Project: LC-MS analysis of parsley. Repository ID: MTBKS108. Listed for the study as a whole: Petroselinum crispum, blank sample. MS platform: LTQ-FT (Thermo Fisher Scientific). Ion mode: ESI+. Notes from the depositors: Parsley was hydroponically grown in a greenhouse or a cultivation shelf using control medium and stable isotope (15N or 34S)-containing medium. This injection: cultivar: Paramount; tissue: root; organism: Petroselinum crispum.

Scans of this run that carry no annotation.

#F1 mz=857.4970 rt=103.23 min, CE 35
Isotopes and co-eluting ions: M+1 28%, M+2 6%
631.449 (999), 619.203 (210), 601.321 (188), 577.422 (86), 393.211 (81), 595.275 (72), 840.027 (59), 510.183 (38), 780.893 (38), 476.326 (33)

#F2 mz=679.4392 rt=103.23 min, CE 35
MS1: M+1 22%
437.379 (999), 551.414 (178), 577.530 (128), 466.461 (58), 420.372 (57), 318.168 (57), 661.559 (52), 533.470 (38), 559.456 (35), 662.494 (34), 629.505 (33)

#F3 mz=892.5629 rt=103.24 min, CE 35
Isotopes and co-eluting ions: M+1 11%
613.327 (999), 612.376 (860), 552.336 (410), 553.364 (389), 611.507 (383), 863.671 (323), 551.539 (203), 614.473 (188), 864.762 (115), 554.417 (87), 585.436 (32)

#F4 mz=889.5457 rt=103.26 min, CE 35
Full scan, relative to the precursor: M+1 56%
612.331 (999), 611.392 (612), 552.370 (405), 551.401 (262), 862.662 (255), 613.388 (123), 863.761 (54), 553.385 (50), 584.413 (30)

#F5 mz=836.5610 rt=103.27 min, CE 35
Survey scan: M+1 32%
575.533 (999), 539.377 (859), 337.298 (553), 819.225 (181), 801.444 (147), 818.103 (134), 783.590 (106), 563.342 (95), 636.395 (70), 489.286 (60), 630.604 (52), 505.422 (40), 576.267 (32), 804.892 (31)

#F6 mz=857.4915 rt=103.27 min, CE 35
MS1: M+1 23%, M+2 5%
631.398 (999), 601.283 (188), 619.201 (131), 838.577 (75), 577.358 (70), 813.700 (44), 839.306 (42), 680.643 (40)

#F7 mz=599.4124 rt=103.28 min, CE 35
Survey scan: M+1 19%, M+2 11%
581.468 (999), 221.058 (584), 419.422 (268), 391.239 (225), 543.463 (217), 507.467 (162), 431.333 (139), 387.312 (133), 299.309 (127), 413.359 (125), 181.107 (115), 277.264 (103), 353.428 (80), 207.226 (78), 313.270 (73), 315.332 (72), 249.161 (68), 377.317 (64), 209.180 (64), 563.376 (63), 405.282 (58), 365.321 (57), 515.464 (55), 289.191 (53), 211.192 (51), 371.232 (50), 351.341 (50), 251.094 (49), 233.244 (48), 409.170 (46), 441.396 (44), 319.394 (42), 273.298 (42), 541.460 (41), 223.261 (41), 197.018 (41)

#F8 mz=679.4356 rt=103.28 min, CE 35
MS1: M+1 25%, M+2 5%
437.293 (999), 551.472 (177), 577.453 (86), 466.544 (77), 420.303 (67), 662.471 (54), 318.189 (50), 647.337 (44), 660.635 (39), 661.575 (33), 629.530 (33)

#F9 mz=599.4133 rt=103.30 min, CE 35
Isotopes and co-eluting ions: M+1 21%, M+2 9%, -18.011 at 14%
581.404 (999), 221.191 (450), 419.439 (315), 391.400 (273), 507.360 (243), 365.398 (180), 387.451 (162), 405.433 (138), 431.382 (130), 563.448 (126), 543.297 (107), 247.237 (97), 582.236 (96), 323.266 (85), 443.396 (84), 207.011 (81), 267.212 (77), 371.412 (76), 275.199 (74), 235.040 (73), 485.418 (72), 445.502 (64), 505.361 (64), 343.396 (63), 223.150 (58), 347.139 (58), 209.238 (55), 568.405 (55), 327.308 (52), 233.228 (52), 337.022 (51), 231.228 (51), 550.457 (51), 441.226 (51), 389.284 (49), 313.387 (48)

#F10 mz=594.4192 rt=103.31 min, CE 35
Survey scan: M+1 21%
485.415 (999), 545.414 (369), 467.455 (253), 576.460 (185), 575.774 (122), 558.499 (97), 243.220 (86), 563.134 (78), 441.505 (77), 205.130 (76), 439.491 (76), 257.176 (75), 503.411 (72), 357.304 (71), 221.189 (70), 229.112 (60), 231.090 (60), 566.144 (59), 383.439 (57), 271.184 (57), 373.229 (56), 527.250 (55), 233.118 (54), 310.385 (54), 219.091 (52), 315.245 (46), 247.114 (44), 401.067 (41), 273.206 (41), 245.100 (39), 209.184 (38), 337.394 (37), 317.318 (37), 285.232 (35), 277.224 (35), 549.189 (35)

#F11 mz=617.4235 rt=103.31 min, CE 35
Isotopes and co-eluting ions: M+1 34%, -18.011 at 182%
599.606 (999), 598.805 (246), 581.522 (163), 557.497 (152), 543.510 (114), 233.184 (98), 465.196 (91), 568.422 (84), 525.579 (81), 303.003 (75), 313.171 (71), 431.382 (68), 407.283 (62), 403.440 (61), 409.355 (59), 582.398 (52), 344.221 (52), 503.486 (49), 549.665 (49), 402.061 (49), 225.249 (45), 417.502 (45), 600.479 (45), 406.311 (45), 485.234 (45), 206.771 (45), 541.395 (44), 602.561 (43), 570.775 (42), 348.212 (42), 343.276 (42), 473.466 (42), 588.815 (40), 567.357 (39), 523.355 (36), 208.132 (36)

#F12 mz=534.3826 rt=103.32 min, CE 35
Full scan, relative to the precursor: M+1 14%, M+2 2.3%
207.172 (999), 516.492 (317), 515.610 (212), 284.247 (158), 440.368 (146), 476.751 (112), 506.334 (110), 347.340 (104), 474.790 (85), 445.732 (73), 192.050 (67), 517.390 (67), 473.668 (56)

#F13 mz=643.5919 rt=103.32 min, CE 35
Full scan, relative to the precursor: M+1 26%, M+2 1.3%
626.438 (999), 613.280 (461), 627.483 (452), 577.498 (423), 594.526 (379), 599.289 (270), 602.464 (250), 373.071 (241), 598.605 (230), 609.466 (222), 553.192 (214), 595.361 (203), 612.327 (203), 482.966 (163), 581.655 (136), 371.895 (135), 247.055 (126), 418.398 (119), 391.102 (116), 405.690 (116), 616.523 (115), 571.720 (115), 267.209 (115), 377.215 (106), 601.722 (96), 493.525 (77), 457.131 (77), 393.335 (67)

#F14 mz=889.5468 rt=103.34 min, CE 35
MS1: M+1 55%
611.397 (999), 551.417 (477), 610.538 (257), 861.704 (170), 550.532 (79), 860.969 (45), 609.584 (41), 583.493 (37), 579.379 (31)

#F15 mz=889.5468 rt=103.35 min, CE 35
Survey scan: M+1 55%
611.387 (999), 551.410 (474), 861.690 (178), 612.346 (175), 610.746 (131), 552.474 (77), 862.771 (52), 583.432 (36), 579.361 (31)

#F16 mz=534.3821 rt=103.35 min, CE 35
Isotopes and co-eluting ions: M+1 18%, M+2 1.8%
207.096 (999), 176.057 (143), 284.337 (101), 296.341 (98), 177.064 (60)

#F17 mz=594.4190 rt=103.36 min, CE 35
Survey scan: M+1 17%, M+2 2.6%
485.448 (999), 576.168 (384), 467.469 (313), 545.432 (245), 563.335 (210), 503.337 (125), 441.480 (111), 457.489 (96), 355.361 (85), 243.102 (83), 341.385 (75), 271.283 (74), 317.355 (73), 558.545 (72), 527.430 (71), 359.348 (67), 257.202 (65), 329.259 (65), 229.195 (65), 289.254 (62), 284.896 (59), 255.226 (58), 297.224 (57), 331.372 (57), 247.185 (56), 219.108 (54), 305.206 (51), 192.989 (49), 291.326 (46), 373.320 (46), 281.265 (46), 221.138 (45), 345.222 (45), 303.331 (40), 315.245 (40), 245.176 (39)

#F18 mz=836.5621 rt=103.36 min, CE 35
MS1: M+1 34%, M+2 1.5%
539.333 (999), 575.523 (775), 337.326 (486), 563.346 (376), 801.430 (177), 576.699 (174), 819.626 (126), 263.191 (72), 564.874 (54), 784.247 (54), 540.498 (50), 594.067 (41), 631.385 (41), 465.154 (40), 355.240 (38), 818.585 (36), 802.542 (32), 331.397 (30)

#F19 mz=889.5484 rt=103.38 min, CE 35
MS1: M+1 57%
611.361 (999), 551.447 (480), 610.601 (286), 861.676 (195), 550.628 (115), 609.537 (50), 583.436 (39), 860.828 (38), 579.481 (31)

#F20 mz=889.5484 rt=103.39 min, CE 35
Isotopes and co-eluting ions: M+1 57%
611.401 (999), 551.386 (463), 861.688 (165), 612.342 (160), 610.724 (118), 552.386 (74), 862.690 (51), 583.398 (30)

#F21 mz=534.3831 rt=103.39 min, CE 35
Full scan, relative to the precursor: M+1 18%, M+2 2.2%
207.099 (999), 284.296 (136), 176.085 (114), 161.163 (67), 503.173 (59), 507.399 (58), 471.182 (55), 415.249 (44), 178.098 (44), 175.011 (41), 516.761 (37), 517.407 (31)

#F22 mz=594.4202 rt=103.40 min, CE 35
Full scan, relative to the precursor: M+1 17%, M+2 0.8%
485.413 (999), 467.443 (411), 545.272 (301), 576.083 (288), 527.315 (204), 563.201 (138), 503.336 (131), 439.402 (123), 457.530 (89), 257.213 (68), 345.421 (55), 317.319 (51), 269.182 (51), 233.047 (50), 229.139 (49), 255.051 (48), 341.315 (47), 369.419 (46), 261.195 (46), 343.283 (44), 221.045 (43), 359.319 (42), 275.190 (42), 245.206 (41), 387.312 (41), 247.172 (41), 307.199 (40), 217.066 (40), 335.238 (39), 259.201 (38), 558.677 (36), 357.408 (35), 355.224 (34), 231.186 (33)

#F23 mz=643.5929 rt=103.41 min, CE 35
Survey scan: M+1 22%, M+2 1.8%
625.493 (999), 626.261 (401), 594.396 (270), 421.416 (243), 207.231 (237), 355.361 (208), 607.744 (196), 372.018 (192), 580.408 (183), 356.215 (174), 616.501 (157), 375.072 (148), 265.024 (148), 445.664 (139), 208.111 (139), 590.279 (131), 443.667 (131), 462.485 (131), 555.090 (131), 277.228 (130), 410.140 (122), 586.087 (122), 261.010 (122), 531.385 (122), 602.142 (113), 602.783 (113), 553.528 (105), 600.098 (104), 611.314 (104), 611.974 (104), 627.889 (104), 486.893 (98), 610.517 (96), 433.059 (89), 313.310 (87), 248.940 (69)

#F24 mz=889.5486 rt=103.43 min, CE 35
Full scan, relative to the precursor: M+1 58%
611.379 (999), 551.453 (482), 610.621 (269), 861.729 (186), 550.638 (100), 609.642 (47), 583.440 (36), 860.922 (33)

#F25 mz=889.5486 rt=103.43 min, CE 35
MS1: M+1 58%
611.323 (999), 551.414 (412), 861.676 (154), 612.321 (139), 552.414 (64), 862.651 (43), 583.447 (32)

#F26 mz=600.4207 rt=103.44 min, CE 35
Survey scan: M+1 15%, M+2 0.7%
582.642 (999), 520.378 (863), 581.640 (816), 507.449 (778), 508.424 (762), 352.399 (653), 221.088 (590), 299.231 (229), 391.282 (201), 222.249 (182), 263.219 (176), 237.223 (152), 233.240 (152), 325.292 (142), 274.179 (138), 441.364 (130), 365.255 (119), 564.582 (116), 331.305 (96), 378.312 (92), 389.413 (90), 265.267 (88), 191.068 (84), 481.525 (84), 412.984 (83), 181.149 (76), 259.253 (76), 360.246 (76), 247.267 (72), 286.205 (72), 294.089 (70), 585.394 (69), 327.315 (66), 223.115 (64), 239.167 (62), 355.380 (60)

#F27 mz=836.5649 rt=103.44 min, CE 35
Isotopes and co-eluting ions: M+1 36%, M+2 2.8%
313.352 (999), 539.342 (844), 575.628 (753), 337.389 (478), 563.367 (391), 801.553 (180), 819.639 (161), 576.521 (108), 314.339 (95), 540.289 (73), 245.199 (64), 783.726 (62), 802.498 (56), 465.081 (54), 820.512 (49), 787.416 (41), 610.523 (34)

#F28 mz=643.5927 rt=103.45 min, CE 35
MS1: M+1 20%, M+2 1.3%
625.462 (999), 594.182 (481), 615.538 (371), 612.656 (341), 597.070 (205), 225.188 (205), 576.501 (186), 567.570 (186), 589.664 (181), 626.645 (168), 247.964 (158), 496.448 (157), 371.328 (147), 529.261 (137), 580.464 (136), 478.155 (127), 518.810 (118), 327.089 (107), 607.589 (107), 416.319 (107), 413.216 (107), 391.268 (100), 361.168 (98), 573.440 (98), 468.078 (87), 396.345 (79), 534.725 (78)

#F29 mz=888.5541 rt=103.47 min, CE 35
610.372 (999), 550.385 (469), 609.516 (427), 860.697 (177), 549.533 (137), 537.326 (90), 856.577 (62), 608.574 (59), 566.400 (58), 538.226 (51), 578.412 (42), 582.411 (30)

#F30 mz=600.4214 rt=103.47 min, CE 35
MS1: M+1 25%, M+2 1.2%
507.389 (999), 582.535 (934), 581.463 (837), 520.335 (582), 352.321 (539), 508.450 (491), 221.124 (467), 237.188 (200), 377.396 (183), 563.549 (166), 299.352 (163), 585.600 (135), 583.446 (129), 365.329 (114), 567.555 (111), 286.246 (94), 233.196 (92), 203.180 (91), 209.148 (86), 325.338 (84), 391.359 (84), 247.214 (78), 207.176 (78), 274.272 (75), 551.302 (71), 545.621 (69), 251.251 (67), 351.709 (67), 364.357 (66), 311.367 (65), 542.723 (64), 199.083 (62), 303.298 (61), 564.553 (60), 387.395 (58), 392.403 (57)
